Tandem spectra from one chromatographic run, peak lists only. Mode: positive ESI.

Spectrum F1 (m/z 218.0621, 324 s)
|m/z (Th)|rel. int.|
|-----|-----|
|216.026|8|
|215.022|35|
|207.061|11|
|204.054|28|
|201.186|7|
|200.182|9|
|198.018|7|
|197.013|32|
|196.109|6|
|195.192|8|
|195.123|6|
|195.049|12|
|186.043|13|
|179.002|31|
|161.993|6|
|160.991|11|
|106.040|7|
|105.974|4|
|105.092|5|
|105.034|100|

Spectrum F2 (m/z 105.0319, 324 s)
|m/z (Th)|rel. int.|
|-----|-----|
|105.033|100|

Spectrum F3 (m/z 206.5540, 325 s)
|m/z (Th)|rel. int.|
|-----|-----|
|204.075|9|
|204.055|9|
|204.027|7|
|199.010|7|
|198.015|16|
|197.012|49|
|195.050|19|
|194.992|8|
|178.996|14|
|177.038|9|
|161.996|8|
|160.987|39|
|146.071|13|
|126.986|7|
|106.907|7|
|106.878|5|
|106.036|7|
|106.025|7|
|105.033|100|

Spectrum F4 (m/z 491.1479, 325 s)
|m/z (Th)|rel. int.|
|-----|-----|
|476.108|4|
|475.104|17|
|389.087|5|
|335.101|13|
|334.097|100|
|160.990|6|
|150.062|5|
|149.059|22|
|105.034|8|

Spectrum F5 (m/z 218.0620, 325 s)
|m/z (Th)|rel. int.|
|-----|-----|
|216.022|10|
|215.023|17|
|214.994|6|
|213.088|5|
|204.054|17|
|201.008|4|
|197.011|23|
|195.134|6|
|195.046|36|
|184.002|7|
|179.002|37|
|161.993|4|
|160.992|17|
|153.939|5|
|113.062|6|
|106.036|4|
|105.034|100|
|85.104|6|

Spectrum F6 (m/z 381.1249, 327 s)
|m/z (Th)|rel. int.|
|-----|-----|
|381.127|100|
|379.249|12|
|378.681|13|
|365.124|9|
|364.254|14|
|363.175|14|
|351.221|12|
|349.362|3|
|346.175|7|
|333.088|10|
|330.846|11|
|320.285|10|
|275.156|16|
|262.962|9|
|259.105|12|
|246.125|17|
|232.853|12|
|230.991|10|
|221.149|9|
|218.141|10|
|209.113|17|
|207.122|12|
|195.167|11|
|175.112|18|
|169.098|14|
|141.013|15|
|99.985|13|

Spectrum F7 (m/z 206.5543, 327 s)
|m/z (Th)|rel. int.|
|-----|-----|
|204.066|16|
|204.042|25|
|197.005|13|
|195.053|24|
|188.960|13|
|179.001|10|
|167.010|13|
|164.985|15|
|160.995|18|
|155.051|16|
|154.021|15|
|142.125|13|
|105.105|5|
|105.033|100|
|95.090|14|

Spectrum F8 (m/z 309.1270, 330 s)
|m/z (Th)|rel. int.|
|-----|-----|
|309.130|100|
|307.188|15|
|306.355|4|
|305.056|5|
|297.122|7|
|293.249|7|
|293.214|12|
|292.193|6|
|291.179|5|
|290.894|13|
|275.169|2|
|273.184|7|
|272.818|7|
|265.124|9|
|263.185|4|
|234.844|6|
|231.087|9|
|229.148|4|
|203.140|3|
|201.076|7|
|193.133|4|
|191.140|8|
|144.897|4|
|141.096|12|
|137.094|8|
|121.027|12|
|119.085|11|
|111.048|8|
|109.103|9|
|101.065|12|

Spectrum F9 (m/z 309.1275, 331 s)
|m/z (Th)|rel. int.|
|-----|-----|
|309.131|100|
|307.184|5|
|307.145|5|
|298.146|8|
|293.283|3|
|293.235|3|
|293.210|3|
|291.196|5|
|289.137|4|
|281.144|5|
|279.230|3|
|275.206|4|
|267.145|7|
|263.085|5|
|249.237|3|
|249.187|3|
|248.866|7|
|245.067|3|
|233.080|4|
|226.179|4|
|199.076|6|
|189.116|4|
|168.102|4|
|165.126|7|
|150.060|3|
|143.050|8|
|142.941|5|
|141.051|6|
|126.847|3|
|112.077|5|
|101.057|3|

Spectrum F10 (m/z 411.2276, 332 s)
|m/z (Th)|rel. int.|
|-----|-----|
|409.253|53|
|398.190|53|
|393.127|42|
|391.234|36|
|391.148|49|
|391.022|56|
|388.878|40|
|380.139|60|
|359.858|56|
|355.140|100|
|354.337|71|
|341.147|36|
|337.167|56|
|309.206|67|
|301.107|33|
|287.899|71|
|287.133|71|
|281.134|60|
|281.094|31|
|277.211|47|
|263.149|29|
|249.108|56|
|229.178|42|
|229.145|49|
|212.081|82|
|189.111|67|
|163.148|69|

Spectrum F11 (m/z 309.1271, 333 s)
|m/z (Th)|rel. int.|
|-----|-----|
|309.130|100|
|307.188|8|
|307.150|6|
|306.348|6|
|299.918|12|
|291.203|6|
|290.215|7|
|288.112|5|
|252.106|9|
|211.003|10|
|185.093|5|
|151.111|7|
|91.052|8|

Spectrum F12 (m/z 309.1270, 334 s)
|m/z (Th)|rel. int.|
|-----|-----|
|309.132|100|
|307.154|3|
|305.735|5|
|293.201|3|
|293.014|2|
|292.918|6|
|291.258|6|
|291.230|6|
|290.218|5|
|274.172|7|
|273.190|4|
|254.919|3|
|228.893|5|
|227.941|6|
|218.071|5|
|206.153|5|
|201.039|6|
|193.134|6|
|152.092|4|
|123.040|6|
|113.004|7|
|112.928|8|
|109.109|4|
|95.086|5|

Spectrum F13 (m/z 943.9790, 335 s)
|m/z (Th)|rel. int.|
|-----|-----|
|940.581|50|
|929.510|55|
|923.511|73|
|905.538|59|
|828.316|57|
|785.346|52|
|752.966|48|
|724.422|55|
|717.481|48|
|693.347|50|
|680.019|57|
|641.340|52|
|640.327|45|
|632.354|45|
|615.338|61|
|608.579|57|
|600.998|45|
|566.332|48|
|530.662|100|
|501.128|45|
|487.337|45|
|479.901|52|
|459.261|48|
|458.225|59|
|417.221|59|
|414.159|64|
|377.144|50|
|368.775|52|
|352.132|70|
|324.275|52|
|322.102|68|
|311.159|77|
|282.153|50|
|234.091|50|
|203.171|70|
|191.036|61|

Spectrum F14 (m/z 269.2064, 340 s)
|m/z (Th)|rel. int.|
|-----|-----|
|269.209|100|
|252.191|11|
|251.199|24|
|235.174|10|
|224.084|18|
|216.919|8|
|137.134|18|

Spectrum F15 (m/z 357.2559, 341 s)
|m/z (Th)|rel. int.|
|-----|-----|
|357.259|100|
|355.286|5|
|353.737|6|
|353.411|3|
|351.158|4|
|341.202|6|
|341.165|9|
|338.064|6|
|333.189|5|
|331.124|6|
|324.824|5|
|315.127|8|
|298.211|3|
|298.139|4|
|294.167|4|
|281.151|4|
|273.115|6|
|268.233|5|
|242.148|4|
|231.024|8|
|212.072|8|
|210.960|8|
|201.164|10|
|201.130|7|
|201.022|6|
|177.123|8|
|156.956|6|
|155.103|6|
|151.107|12|
|108.899|5|
|95.086|7|
|86.097|7|

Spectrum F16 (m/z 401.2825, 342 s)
|m/z (Th)|rel. int.|
|-----|-----|
|401.286|100|
|399.454|4|
|399.247|9|
|397.169|8|
|383.146|12|
|374.225|14|
|361.881|7|
|349.153|9|
|341.125|14|
|321.130|7|
|311.219|10|
|297.201|16|
|297.115|15|
|296.282|10|
|291.203|10|
|291.159|11|
|283.081|13|
|275.073|14|
|264.113|17|
|263.088|11|
|260.115|7|
|255.100|13|
|245.067|16|
|228.136|8|
|224.031|16|
|208.960|8|
|201.116|9|
|169.075|12|
|160.120|16|
|158.963|14|
|151.099|14|
|115.972|11|
|114.093|6|

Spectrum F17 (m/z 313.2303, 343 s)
|m/z (Th)|rel. int.|
|-----|-----|
|311.259|50|
|310.275|33|
|310.180|29|
|294.208|57|
|279.234|69|
|260.106|43|
|249.096|45|
|247.123|55|
|245.073|71|
|237.074|57|
|221.184|67|
|215.137|76|
|205.012|55|
|203.171|67|
|185.153|36|
|179.015|52|
|177.128|62|
|173.115|57|
|156.178|52|
|155.142|86|
|149.057|100|
|125.099|71|
|120.092|52|
|116.868|14|
|105.033|64|

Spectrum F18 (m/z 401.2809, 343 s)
|m/z (Th)|rel. int.|
|-----|-----|
|401.287|100|
|399.228|7|
|385.290|8|
|384.989|13|
|383.182|11|
|378.184|13|
|377.113|7|
|364.318|12|
|361.211|8|
|345.216|4|
|345.138|6|
|342.199|10|
|330.190|10|
|297.335|8|
|281.097|12|
|245.173|10|
|245.132|12|
|245.073|11|
|236.217|14|
|181.043|8|
|147.045|14|
|137.131|12|
|135.001|6|

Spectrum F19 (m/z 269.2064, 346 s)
|m/z (Th)|rel. int.|
|-----|-----|
|252.204|39|
|246.081|35|
|245.104|46|
|233.190|46|
|227.096|57|
|209.954|100|
|191.140|57|
|163.108|46|
|163.072|41|
|111.056|39|
|107.086|63|

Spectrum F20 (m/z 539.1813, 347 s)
|m/z (Th)|rel. int.|
|-----|-----|
|539.188|100|
|537.318|12|
|536.297|6|
|536.186|5|
|523.338|5|
|520.972|5|
|520.772|4|
|519.341|4|
|514.908|7|
|513.223|8|
|499.155|4|
|490.217|4|
|462.767|4|
|452.001|5|
|430.744|6|
|420.281|4|
|398.154|8|
|395.180|4|
|380.232|4|
|373.136|5|
|367.174|5|
|335.159|5|
|333.244|5|
|315.212|4|
|289.273|4|
|283.084|5|
|263.082|4|
|261.147|5|
|251.111|4|
|227.130|5|
|219.137|5|
|191.096|5|
|173.146|5|
|165.095|4|
|125.097|5|
|97.061|4|

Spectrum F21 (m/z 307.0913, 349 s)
|m/z (Th)|rel. int.|
|-----|-----|
|305.249|38|
|305.171|100|
|305.122|38|
|301.028|42|
|297.187|71|
|292.285|33|
|291.257|35|
|291.194|71|
|289.154|27|
|288.893|35|
|285.078|33|
|277.218|42|
|264.113|45|
|263.072|33|
|247.010|42|
|245.111|24|
|241.232|53|
|209.084|29|
|189.127|45|
|163.077|67|
|151.091|36|
|127.076|44|
|107.084|55|

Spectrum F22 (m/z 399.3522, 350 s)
|m/z (Th)|rel. int.|
|-----|-----|
|399.358|30|
|297.298|34|
|296.295|100|

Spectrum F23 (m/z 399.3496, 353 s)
|m/z (Th)|rel. int.|
|-----|-----|
|388.702|21|
|381.281|20|
|358.148|17|
|339.196|23|
|335.290|17|
|335.181|12|
|316.196|25|
|306.135|16|
|301.875|44|
|301.162|19|
|299.082|26|
|297.816|10|
|297.294|24|
|297.043|17|
|296.294|100|
|264.058|30|
|263.085|31|
|245.157|30|
|245.067|30|
|235.073|24|
|215.023|24|
|211.933|30|
|185.112|17|
|179.220|5|
|159.064|21|
|135.073|23|
|117.090|13|
|105.031|33|

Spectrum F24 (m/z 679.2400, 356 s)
|m/z (Th)|rel. int.|
|-----|-----|
|677.468|18|
|676.435|20|
|664.405|26|
|663.353|19|
|650.739|20|
|619.153|20|
|565.115|21|
|535.218|17|
|531.364|21|
|504.083|27|
|422.697|25|
|406.286|23|
|390.199|22|
|385.168|17|
|367.165|25|
|366.135|23|
|365.135|72|
|353.913|20|
|353.228|16|
|353.198|17|
|338.111|57|
|337.102|100|
|336.172|20|
|319.178|19|
|317.089|20|
|315.163|17|
|298.948|24|
|261.134|24|
|249.177|17|
|243.101|20|
|215.134|20|
|207.145|17|
|191.102|17|
|145.103|19|
|127.125|22|
|105.037|20|

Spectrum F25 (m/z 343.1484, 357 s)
|m/z (Th)|rel. int.|
|-----|-----|
|341.265|12|
|333.375|20|
|331.114|9|
|325.133|13|
|301.107|16|
|296.306|13|
|256.958|14|
|251.200|17|
|240.191|10|
|223.066|11|
|215.023|21|
|172.892|5|
|164.906|9|
|164.075|19|
|163.076|100|
|141.094|20|
|106.038|21|
|105.036|34|

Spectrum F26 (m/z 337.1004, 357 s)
|m/z (Th)|rel. int.|
|-----|-----|
|337.103|100|
|335.277|8|
|335.218|8|
|323.992|8|
|321.170|9|
|320.189|11|
|318.143|13|
|309.094|9|
|306.899|14|
|275.187|13|
|273.128|8|
|226.890|8|
|153.127|14|
|132.083|12|

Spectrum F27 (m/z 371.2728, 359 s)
|m/z (Th)|rel. int.|
|-----|-----|
|371.275|100|
|369.414|11|
|369.238|13|
|355.323|9|
|346.193|15|
|335.134|9|
|329.199|10|
|328.372|8|
|317.071|11|
|315.881|15|
|311.223|18|
|302.134|12|
|279.207|13|
|276.760|8|
|273.266|10|
|268.187|16|
|263.085|17|
|261.044|19|
|260.816|15|
|259.066|11|
|257.066|11|
|253.148|11|
|251.203|17|
|236.070|24|
|233.223|16|
|217.040|16|
|215.067|9|
|212.914|10|
|201.152|20|
|179.031|11|
|175.017|15|
|135.084|20|
|129.068|15|
|121.102|10|

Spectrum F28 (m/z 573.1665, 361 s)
|m/z (Th)|rel. int.|
|-----|-----|
|571.325|100|
|557.312|52|
|553.356|64|
|553.239|68|
|543.321|64|
|542.008|77|
|539.317|52|
|536.994|55|
|532.931|59|
|529.800|52|
|522.027|61|
|503.789|80|
|487.311|73|
|474.194|73|
|451.053|57|
|417.221|75|
|414.164|59|
|407.102|75|
|384.852|50|
|375.155|73|
|368.263|50|
|365.151|61|
|365.106|50|
|357.139|61|
|351.244|66|
|329.001|75|
|307.116|61|
|294.878|52|
|287.170|55|
|277.208|73|
|241.164|75|
|185.131|61|
|167.110|52|
|145.103|77|
|133.062|93|
|101.073|66|

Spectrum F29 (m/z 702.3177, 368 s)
|m/z (Th)|rel. int.|
|-----|-----|
|699.443|5|
|682.383|6|
|622.040|6|
|617.380|5|
|595.557|5|
|583.252|5|
|581.345|7|
|561.697|5|
|558.210|5|
|536.328|9|
|535.264|7|
|530.753|9|
|515.251|8|
|505.788|6|
|499.306|5|
|366.137|11|
|365.135|100|
|363.182|5|
|361.938|6|
|361.230|5|
|360.185|9|
|357.150|6|
|353.206|5|
|344.155|5|
|343.156|14|
|333.164|6|
|243.113|7|
|226.946|5|
|203.052|5|
|179.167|5|
|164.082|14|
|164.040|6|
|163.131|5|
|163.076|37|
|105.031|6|
|99.043|6|

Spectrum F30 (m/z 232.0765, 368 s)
|m/z (Th)|rel. int.|
|-----|-----|
|229.039|14|
|228.094|11|
|226.938|9|
|218.070|39|
|216.023|34|
|215.803|22|
|215.070|11|
|215.022|75|
|210.058|32|
|208.980|23|
|199.175|28|
|197.014|25|
|179.997|25|
|179.004|61|
|164.983|20|
|163.075|11|
|160.993|61|
|106.040|25|
|105.050|21|
|105.034|100|

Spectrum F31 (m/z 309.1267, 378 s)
|m/z (Th)|rel. int.|
|-----|-----|
|309.131|100|
|307.223|9|
|293.171|10|
|291.268|6|
|291.224|4|
|283.121|5|
|279.161|8|
|260.842|2|
|236.106|9|
|219.016|10|
|193.884|6|
|159.056|8|
|136.994|4|
|99.004|7|
|83.089|9|

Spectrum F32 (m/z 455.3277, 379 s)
|m/z (Th)|rel. int.|
|-----|-----|
|455.333|100|
|453.289|15|
|453.259|8|
|440.144|8|
|439.235|15|
|437.312|8|
|437.189|12|
|435.377|9|
|419.184|8|
|411.214|8|
|407.314|8|
|389.032|12|
|385.196|8|
|383.158|11|
|375.247|11|
|374.919|11|
|373.202|9|
|369.238|8|
|357.222|12|
|357.113|16|
|350.181|13|
|345.186|8|
|310.201|9|
|299.892|13|
|287.190|9|
|283.188|14|
|275.154|19|
|272.207|15|
|263.234|7|
|261.170|9|
|258.029|9|
|253.221|8|
|236.174|8|
|233.078|13|
|232.084|11|
|206.091|12|

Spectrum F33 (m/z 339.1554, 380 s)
|m/z (Th)|rel. int.|
|-----|-----|
|339.159|17|
|337.238|48|
|337.204|14|
|337.103|100|
|336.177|20|
|328.163|22|
|323.246|13|
|322.277|13|
|322.191|6|
|321.241|12|
|318.140|16|
|311.142|11|
|295.224|19|
|264.178|20|
|123.120|24|

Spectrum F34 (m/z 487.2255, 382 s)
|m/z (Th)|rel. int.|
|-----|-----|
|485.343|45|
|485.302|76|
|471.275|53|
|469.293|39|
|469.250|37|
|465.195|58|
|455.185|66|
|445.192|66|
|426.855|95|
|409.104|45|
|408.331|100|
|407.363|97|
|407.309|79|
|407.273|47|
|397.201|87|
|341.389|16|
|321.251|42|
|319.188|82|
|301.805|58|
|273.190|66|
|259.188|37|
|257.277|53|
|249.099|74|
|240.156|58|
|209.150|63|
|196.120|55|
|195.139|71|
|195.098|82|
|177.115|39|
|169.191|66|
|149.093|45|
|134.093|71|
|133.087|68|

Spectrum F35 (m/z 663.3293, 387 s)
|m/z (Th)|rel. int.|
|-----|-----|
|663.332|100|
|660.576|15|
|652.392|13|
|643.374|12|
|641.421|11|
|588.115|11|
|583.392|13|
|544.382|26|
|543.423|16|
|543.386|29|
|543.185|12|
|513.286|12|
|495.380|12|
|467.285|14|
|463.123|14|
|457.351|12|
|449.046|11|
|407.234|12|
|374.114|11|
|371.165|16|
|369.223|15|
|368.286|13|
|355.117|13|
|343.224|10|
|335.123|10|
|287.143|16|
|260.157|11|
|241.142|13|
|239.090|13|
|211.070|10|
|209.141|12|
|205.135|13|
|201.121|15|
|184.076|17|
|175.107|14|
|163.077|14|

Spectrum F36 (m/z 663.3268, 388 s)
|m/z (Th)|rel. int.|
|-----|-----|
|663.336|100|
|661.453|7|
|661.367|8|
|660.423|9|
|652.789|9|
|583.416|11|
|563.870|10|
|563.395|8|
|562.408|7|
|545.341|8|
|544.392|19|
|543.383|13|
|513.598|10|
|499.355|8|
|472.374|11|
|466.708|9|
|437.003|17|
|405.167|9|
|396.237|7|
|339.119|9|
|337.113|11|
|320.228|9|
|319.213|8|
|300.116|7|
|299.124|8|
|291.162|13|
|283.101|9|
|265.101|7|
|264.897|10|
|236.005|12|
|235.116|10|
|231.121|11|
|198.857|10|
|195.178|12|
|195.020|7|
|181.033|12|

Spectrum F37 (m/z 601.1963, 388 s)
|m/z (Th)|rel. int.|
|-----|-----|
|601.204|100|
|599.315|16|
|587.391|20|
|574.055|16|
|553.370|22|
|540.386|19|
|534.776|15|
|519.418|17|
|519.382|19|
|518.402|16|
|518.367|27|
|517.378|17|
|511.249|17|
|504.307|15|
|485.251|16|
|484.221|22|
|452.890|19|
|451.239|17|
|393.218|17|
|381.085|31|
|371.177|14|
|340.147|19|
|333.204|17|
|287.139|15|
|283.158|17|
|233.084|21|
|221.172|20|
|218.127|17|
|216.190|16|
|172.055|15|
|156.983|19|
|150.141|28|
|133.083|22|
|123.080|22|
|113.133|14|
|95.045|18|

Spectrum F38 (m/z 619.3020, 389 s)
|m/z (Th)|rel. int.|
|-----|-----|
|617.418|89|
|617.372|56|
|610.310|72|
|600.451|56|
|594.770|75|
|540.015|72|
|539.395|53|
|500.361|58|
|499.359|86|
|469.336|67|
|466.373|64|
|460.970|53|
|459.325|100|
|454.230|86|
|449.447|56|
|433.364|58|
|432.287|67|
|414.950|53|
|404.269|61|
|396.162|78|
|379.239|61|
|354.945|83|
|351.957|61|
|349.253|64|
|307.960|50|
|305.206|75|
|286.219|56|
|267.952|89|
|248.907|56|
|241.068|78|
|239.028|75|
|215.181|72|
|199.101|67|
|182.967|86|
|117.092|78|
|115.110|69|

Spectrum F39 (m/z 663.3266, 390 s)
|m/z (Th)|rel. int.|
|-----|-----|
|663.335|100|
|661.362|10|
|655.370|10|
|643.409|12|
|632.544|15|
|627.501|11|
|604.968|18|
|583.401|20|
|569.274|11|
|561.489|10|
|545.401|11|
|543.395|13|
|505.269|11|
|475.318|11|
|469.794|13|
|438.186|13|
|433.314|10|
|422.030|13|
|410.883|13|
|381.242|12|
|380.795|10|
|365.272|14|
|365.147|11|
|361.223|12|
|359.148|10|
|357.188|11|
|341.356|15|
|321.244|14|
|321.219|10|
|316.008|12|
|307.192|14|
|244.905|15|
|236.915|14|
|195.173|13|
|136.058|16|
|107.033|12|

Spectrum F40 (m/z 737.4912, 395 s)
|m/z (Th)|rel. int.|
|-----|-----|
|737.498|100|
|735.459|14|
|732.798|8|
|723.897|11|
|717.455|11|
|702.354|19|
|701.974|20|
|699.428|13|
|677.260|10|
|661.653|17|
|639.209|11|
|614.663|13|
|583.369|11|
|556.232|14|
|549.340|14|
|538.278|16|
|511.263|14|
|511.223|11|
|497.324|16|
|493.335|11|
|486.762|10|
|478.337|18|
|463.166|17|
|441.236|12|
|421.176|13|
|358.673|17|
|319.139|17|
|311.199|10|
|301.153|16|
|277.978|8|
|275.146|16|
|265.121|16|
|227.121|13|
|209.188|8|
|205.121|13|
|191.132|23|

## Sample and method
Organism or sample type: Homo sapiens
Mass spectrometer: maXis
Time: Week 4
Method: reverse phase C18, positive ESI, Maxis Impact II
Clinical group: healthy
Material: skin swab, chest
Project: Lululemon clothes study
Tags: clothes, beauty
Accession: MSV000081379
